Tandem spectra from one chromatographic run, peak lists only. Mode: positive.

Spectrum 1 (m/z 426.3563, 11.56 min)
++++ (70-100%): 367.3664 | +++ (30-70%): 247.2926, 265.3332, 283.2771, 297.3097, 311.3295 | ++ (10-30%): 149.1452, 157.0598, 227.1704, 241.1787, 255.2135, 269.2397, 325.3468 | + (0-10%): 153.1595, 163.1357, 167.1564, 177.1552, 181.1660, 191.1800, 195.1821, 209.1270, 358.4263

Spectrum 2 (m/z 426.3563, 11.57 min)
++++ (70-100%): 367.3109 | +++ (30-70%): 265.2826, 269.1845, 283.2130, 297.2657 | ++ (10-30%): 157.0363, 241.1707, 255.1886, 311.2766, 358.4064 | + (0-10%): 135.1440, 149.1247, 163.1260, 167.1958, 177.1439, 181.1377, 191.1228, 195.1314, 227.1189, 325.3075, 408.3587, 417.3995

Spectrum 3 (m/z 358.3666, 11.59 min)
++++ (70-100%): 106.1218, 312.2839, 341.4029 | +++ (30-70%): 299.0667 | ++ (10-30%): 185.2075, 221.2600, 298.0251, 313.2500, 315.2908, 326.2668, 327.2546 | + (0-10%): 193.1264, 199.0974, 248.2986, 284.0928, 285.1451, 291.1341, 301.3392, 309.1881, 316.2759, 329.2166, 348.9941

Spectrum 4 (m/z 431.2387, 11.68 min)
++++ (70-100%): 398.4839 | +++ (30-70%): 399.4685 | ++ (10-30%): 412.4328, 413.3259 | + (0-10%): 165.0901, 255.2346, 287.2705, 311.3060, 321.0786, 360.4344, 367.3722, 371.2854, 385.2699, 386.4772, 387.4349, 395.4080, 403.3833, 415.1887, 422.2977

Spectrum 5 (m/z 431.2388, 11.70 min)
++++ (70-100%): 399.4897 | +++ (30-70%): 413.3752 | ++ (10-30%): 371.1712 | + (0-10%): 165.1802, 255.2549, 311.3893, 315.3687, 357.2172, 372.3291, 375.4549, 384.4149, 385.2593, 386.2570, 387.2938, 388.3987, 389.3502, 395.3827, 400.9415, 402.4115, 403.3381, 415.3893, 422.4387

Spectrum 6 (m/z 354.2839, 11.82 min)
++++ (70-100%): 103.1156, 175.0806 | ++ (10-30%): 337.3318

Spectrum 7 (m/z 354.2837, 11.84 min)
++++ (70-100%): 103.1123, 175.1294 | ++ (10-30%): 337.2884

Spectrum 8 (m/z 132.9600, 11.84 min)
++++ (70-100%): 88.9738, 101.0276 | + (0-10%): 88.0481, 90.0440, 115.1082, 119.0687

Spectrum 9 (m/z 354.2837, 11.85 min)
++++ (70-100%): 103.1024, 175.1026 | ++ (10-30%): 337.1896

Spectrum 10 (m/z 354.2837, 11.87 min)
++++ (70-100%): 103.1143, 175.0992 | ++ (10-30%): 337.2388 | + (0-10%): 336.1400

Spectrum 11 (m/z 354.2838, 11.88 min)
++++ (70-100%): 103.0861, 175.1078 | ++ (10-30%): 337.3550 | + (0-10%): 336.7213

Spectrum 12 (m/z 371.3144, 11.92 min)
++++ (70-100%): 259.2492 | +++ (30-70%): 129.1111, 147.0789, 241.1936 | ++ (10-30%): 111.1082, 311.1168, 339.1955 | + (0-10%): 353.3304, 355.0997, 362.2888

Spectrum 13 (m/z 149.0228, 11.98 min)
++++ (70-100%): 116.9995, 121.0479 | ++ (10-30%): 106.9894, 119.0385 | + (0-10%): 84.9867, 105.0198, 122.1544, 128.9931, 131.0990, 134.0914

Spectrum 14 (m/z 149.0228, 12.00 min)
++++ (70-100%): 116.9964, 121.0872 | ++ (10-30%): 119.0544 | + (0-10%): 85.0921, 105.0813, 121.9598, 129.0826, 131.1722, 145.0043

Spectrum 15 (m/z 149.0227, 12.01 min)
++++ (70-100%): 116.9645, 121.0214 | ++ (10-30%): 93.0981, 119.0505, 131.0592 | + (0-10%): 79.0863, 85.0341, 122.0229, 129.0940, 132.1514, 132.9103, 135.0486, 141.0795

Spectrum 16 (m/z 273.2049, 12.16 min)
++++ (70-100%): 143.1038, 161.0887 | ++ (10-30%): 241.1931 | + (0-10%): 111.0735, 129.0287, 214.2509, 215.1555, 217.1801, 227.2043, 228.1865, 229.2239, 230.1634, 243.1869, 255.2958

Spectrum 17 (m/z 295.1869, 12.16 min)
++++ (70-100%): 232.8922 | +++ (30-70%): 183.0773, 277.2865 | + (0-10%): 202.9585, 211.2403, 218.8508, 221.0966, 233.9322, 235.0967, 237.2633, 250.2731, 251.0916, 252.2859, 254.2718, 259.2255, 262.2945, 264.2669, 265.1855, 266.2637, 267.2319, 279.2599, 280.3426

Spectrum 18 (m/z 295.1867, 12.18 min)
++++ (70-100%): 232.9421 | +++ (30-70%): 183.1032 | ++ (10-30%): 263.1904, 277.2743 | + (0-10%): 171.1336, 199.0942, 219.0168, 223.1973, 224.9984, 233.9481, 235.1336, 238.1744, 245.2750, 251.0547, 252.1656, 258.9212, 264.2273, 265.1556, 267.2574, 280.3261

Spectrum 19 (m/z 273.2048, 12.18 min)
++++ (70-100%): 143.0852, 161.0574 | ++ (10-30%): 241.1620 | + (0-10%): 129.0770, 215.2400, 227.1919

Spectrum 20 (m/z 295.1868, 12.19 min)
++++ (70-100%): 232.9059 | +++ (30-70%): 183.0806, 277.2948 | ++ (10-30%): 263.3238 | + (0-10%): 161.0909, 165.1887, 173.1114, 199.1287, 218.9650, 233.9717, 235.2069, 238.2839, 239.2125, 245.3057, 251.1926, 252.2447, 253.2533, 265.2506, 266.2034, 267.1484, 281.3507, 286.7089

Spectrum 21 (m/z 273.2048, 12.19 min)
++++ (70-100%): 143.0819, 161.0353 | ++ (10-30%): 241.1468 | + (0-10%): 111.1472, 129.0845, 215.1657, 227.0640, 228.1600, 229.1558, 230.1313

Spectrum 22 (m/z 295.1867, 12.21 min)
++++ (70-100%): 232.8764 | +++ (30-70%): 183.0315 | ++ (10-30%): 263.2361, 277.2530 | + (0-10%): 171.1447, 218.9427, 233.9402, 235.1198, 238.2449, 239.2139, 245.2497, 249.2250, 250.3020, 251.0686, 252.2256, 259.2703, 264.2645, 265.1125, 267.3347, 278.2797, 279.2350, 280.2677

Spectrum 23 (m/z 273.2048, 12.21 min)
++++ (70-100%): 143.0469, 161.0439 | ++ (10-30%): 241.1370 | + (0-10%): 111.1322, 129.1142, 215.0973, 227.1984, 228.1830, 229.2315, 230.1605, 242.1579, 255.3087

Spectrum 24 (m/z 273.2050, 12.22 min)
++++ (70-100%): 143.0863, 161.0860 | ++ (10-30%): 228.1607, 241.1743 | + (0-10%): 111.0926, 129.0599, 214.2074, 215.2021, 216.2249, 217.1834, 227.2311, 229.1470, 230.2013, 231.2213, 242.1286, 243.1929, 264.0687

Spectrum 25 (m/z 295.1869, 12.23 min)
++++ (70-100%): 232.8951 | ++ (10-30%): 183.0263, 263.2468, 277.3148 | + (0-10%): 218.9282, 233.8991, 238.1571, 249.2703, 250.2715, 251.0320, 252.3179, 253.2310, 264.1666, 265.1020, 267.2185, 280.2113

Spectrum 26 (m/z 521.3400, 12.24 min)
++++ (70-100%): 502.6564 | +++ (30-70%): 503.5043 | + (0-10%): 504.2836

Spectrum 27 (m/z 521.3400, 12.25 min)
++++ (70-100%): 502.7289 | +++ (30-70%): 503.6676 | + (0-10%): 185.2117

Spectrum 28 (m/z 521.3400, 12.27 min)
++++ (70-100%): 502.6652 | ++ (10-30%): 503.3939 | + (0-10%): 185.1285

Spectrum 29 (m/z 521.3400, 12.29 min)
++++ (70-100%): 503.3829 | + (0-10%): 185.0878, 258.2091, 443.3806, 461.3361, 504.0183

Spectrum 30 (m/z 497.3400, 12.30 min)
++++ (70-100%): 184.0961 | +++ (30-70%): 478.4160, 479.3827 | ++ (10-30%): 185.0625 | + (0-10%): 480.1038

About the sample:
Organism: Homo sapiens
MS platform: LTQ Orbitrap Velos (Thermo Scientific)
This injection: material: maternal plasma
Study: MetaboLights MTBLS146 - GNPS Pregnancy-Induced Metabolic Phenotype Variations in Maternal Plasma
